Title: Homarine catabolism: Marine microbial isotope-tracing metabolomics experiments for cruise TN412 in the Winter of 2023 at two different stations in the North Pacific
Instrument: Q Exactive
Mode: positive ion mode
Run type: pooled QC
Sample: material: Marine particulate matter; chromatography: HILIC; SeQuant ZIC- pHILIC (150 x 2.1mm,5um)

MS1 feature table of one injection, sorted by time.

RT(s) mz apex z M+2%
105 336.326 3.0e4 - -
105 223.154 2.8e4 - -
105 716.829 2.7e4 - -
106 156.138 1.2e5 - -
106 267.123 5.6e4 - -
106 238.201 5.2e4 - -
106 194.154 5.1e4 - -
106 221.672 4.5e4 - -
106 209.139 4.5e4 - -
106 524.235 4.1e4 - -
106 223.096 3.3e4 - -
106 147.959 3.2e4 - -
106 141.091 3.0e4 - -
106 384.359 2.8e4 - -
106 324.217 2.8e4 - -
106 303.144 2.6e4 - -
106 92.058 2.4e4 - -
107 432.281 2.3e5 - -
107 288.253 1.7e5 - -
107 193.144 1.5e5 - -
107 184.170 1.5e5 - -
107 312.181 1.0e5 - -
107 520.333 7.2e4 - -
107 210.170 6.7e4 - -
107 112.421 6.2e4 - -
107 270.170 5.8e4 - -
107 286.202 4.7e4 - -
107 247.246 4.0e4 - -
107 314.217 3.9e4 - -
107 153.091 3.7e4 - -
107 123.081 3.5e4 - -
107 125.096 3.5e4 - -
107 215.088 3.4e4 - -
107 468.213 3.3e4 - -
107 313.143 3.1e4 - -
107 371.227 2.9e4 - -
107 106.972 2.8e4 - -
108 321.154 1.4e5 - -
108 142.123 4.7e4 - -
108 294.155 4.5e4 - -
108 186.149 4.4e4 - -
108 334.295 3.6e4 - -
108 295.191 3.5e4 - -
108 228.232 3.2e4 - -
108 358.259 3.1e4 - -
108 117.091 2.9e4 - -
108 199.181 2.9e4 - -
108 215.077 2.6e4 - -
109 93.070 1.5e5 - -
109 135.102 1.2e5 - -
109 171.138 9.0e4 - -
109 239.113 3.8e4 - -
109 160.097 3.6e4 - -
109 228.123 3.1e4 - -
109 258.170 2.7e4 - -
110 291.144 4.9e4 - -
110 424.184 4.7e4 - -
110 274.201 4.3e4 - -
110 219.215 3.5e4 - -
110 253.165 3.3e4 - -
110 182.139 2.6e4 - -
110 338.056 2.4e4 - -
111 117.055 1.5e5 - -
111 312.202 1.4e5 1 -
111 308.170 1.2e5 - -
111 289.126 7.3e4 - -
111 336.202 4.8e4 - -
111 291.121 3.6e4 - -
111 215.176 3.6e4 - -
112 67.055 8.7e4 - -
112 422.238 8.7e4 - -
112 327.202 8.6e4 - -
112 262.238 4.4e4 - -
112 394.207 4.0e4 - -
112 442.229 2.8e4 - -
112 552.266 2.7e4 - -
113 109.065 2.7e4 - -
113 418.207 2.6e4 - -
113 153.128 2.6e4 - -
113 125.090 2.4e4 - -
114 368.244 2.4e4 - -
115 101.071 1.7e5 - -
115 117.102 1.1e5 - -
115 97.077 1.1e5 - -
115 117.066 6.3e4 - -
115 141.114 4.7e4 - -
115 109.076 4.2e4 - -
115 486.840 3.7e4 - -
115 295.157 3.4e4 - -
115 288.290 3.2e4 - -
115 305.157 3.2e4 - -
115 552.811 2.9e4 - -
115 256.165 2.8e4 - -
115 508.847 2.6e4 - -
116 69.045 4.4e4 - -
116 358.234 4.3e4 - -
116 253.924 3.4e4 - -
116 73.077 3.4e4 - -
116 136.076 3.0e4 - -
116 96.056 2.6e4 - -
